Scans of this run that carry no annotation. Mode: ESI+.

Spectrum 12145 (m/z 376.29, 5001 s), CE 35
strong (>30%): 305.45 341.12 359.08
medium (5-30%): 201.38 306.86 308.29 327.15 333.45 358.28 376.21

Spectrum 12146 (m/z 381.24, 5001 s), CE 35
strong (>30%): 363.35
medium (5-30%): 308.43
weak (<5%): 364.30

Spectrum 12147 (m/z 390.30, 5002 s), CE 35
strong (>30%): 341.25
medium (5-30%): 358.94

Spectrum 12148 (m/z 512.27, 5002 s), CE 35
strong (>30%): 463.29 472.53 494.12 495.01 502.74
medium (5-30%): 279.10 390.81 452.27 466.46 495.65

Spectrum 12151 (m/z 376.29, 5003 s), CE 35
strong (>30%): 305.44 327.09 340.71 341.39 358.13 358.76 359.36
medium (5-30%): 308.47 335.20 369.19

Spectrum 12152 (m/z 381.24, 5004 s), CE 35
strong (>30%): 308.44 363.23

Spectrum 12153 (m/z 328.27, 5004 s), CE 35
strong (>30%): 310.22
medium (5-30%): 214.09 250.14 282.12 311.15
weak (<5%): 228.10

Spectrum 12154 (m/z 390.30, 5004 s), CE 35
strong (>30%): 341.22
medium (5-30%): 359.12

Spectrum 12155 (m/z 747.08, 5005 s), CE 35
strong (>30%): 370.84 374.85 425.26 481.37 482.86 505.24 530.18 717.01 728.19 728.93

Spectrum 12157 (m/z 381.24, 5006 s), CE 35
strong (>30%): 363.32
medium (5-30%): 308.29 353.23
weak (<5%): 364.24

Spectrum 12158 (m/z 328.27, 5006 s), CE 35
strong (>30%): 310.21
medium (5-30%): 228.07 250.15 282.34
weak (<5%): 214.25 292.17 311.19

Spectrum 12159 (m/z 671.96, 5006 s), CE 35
strong (>30%): 455.15 625.64 653.68
medium (5-30%): 260.67 311.19 343.13 443.06 513.29 642.38 654.28

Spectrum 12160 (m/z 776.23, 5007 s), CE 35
strong (>30%): 281.04 296.65 371.18 502.49 591.13 645.38 648.04 729.77 740.35 741.07

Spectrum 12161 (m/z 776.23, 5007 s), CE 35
strong (>30%): 504.05 741.44 758.31 759.17
medium (5-30%): 281.02 399.36 589.42 723.03 740.78 760.07

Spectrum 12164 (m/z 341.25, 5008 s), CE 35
strong (>30%): 325.19
medium (5-30%): 307.18

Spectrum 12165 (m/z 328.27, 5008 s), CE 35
strong (>30%): 310.16
medium (5-30%): 250.29 282.30
weak (<5%): 214.11 311.04

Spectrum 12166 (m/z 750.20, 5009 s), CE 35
strong (>30%): 657.41 731.50
medium (5-30%): 422.20 592.28 701.02 705.14 714.23 732.67 733.70 740.16

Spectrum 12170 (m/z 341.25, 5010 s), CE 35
strong (>30%): 325.18
medium (5-30%): 307.20

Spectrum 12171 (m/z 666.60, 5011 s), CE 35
strong (>30%): 309.31 620.35 648.22 649.35 666.81
medium (5-30%): 205.07 357.35 621.22 622.41 630.18

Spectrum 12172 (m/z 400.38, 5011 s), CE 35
strong (>30%): 311.29
weak (<5%): 382.26

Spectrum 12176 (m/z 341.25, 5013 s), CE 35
strong (>30%): 325.19
medium (5-30%): 307.27

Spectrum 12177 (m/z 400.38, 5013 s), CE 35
strong (>30%): 311.29

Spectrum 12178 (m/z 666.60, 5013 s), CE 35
strong (>30%): 278.77 297.33 321.14 344.89 347.90 602.09 609.39 617.28 632.10 648.33

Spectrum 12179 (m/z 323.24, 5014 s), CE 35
strong (>30%): 268.18 305.27
medium (5-30%): 120.98 128.90 168.97 212.19 245.13 247.21 265.15 277.21

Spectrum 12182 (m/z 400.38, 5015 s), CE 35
strong (>30%): 311.32

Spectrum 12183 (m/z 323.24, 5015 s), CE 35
strong (>30%): 268.17 305.26
medium (5-30%): 121.01 134.95 169.03 183.00 245.24 247.35 287.20 295.19

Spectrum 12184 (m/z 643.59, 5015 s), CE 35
strong (>30%): 625.11
medium (5-30%): 221.48 321.24 419.69 474.70 510.14 533.08 558.18 625.81 643.67

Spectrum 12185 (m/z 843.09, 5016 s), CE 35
strong (>30%): 369.12 453.38 475.64 553.53 590.14 615.51 726.89 755.55 806.11 824.61

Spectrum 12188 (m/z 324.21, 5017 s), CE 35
strong (>30%): 268.12

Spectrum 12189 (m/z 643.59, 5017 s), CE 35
strong (>30%): 625.20 643.49
medium (5-30%): 291.21 339.47 357.26 396.86 503.11 579.63 597.43 616.20

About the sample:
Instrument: LTQ-FT (Thermo Fisher Scientific)
Sample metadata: blank or medium control
Study: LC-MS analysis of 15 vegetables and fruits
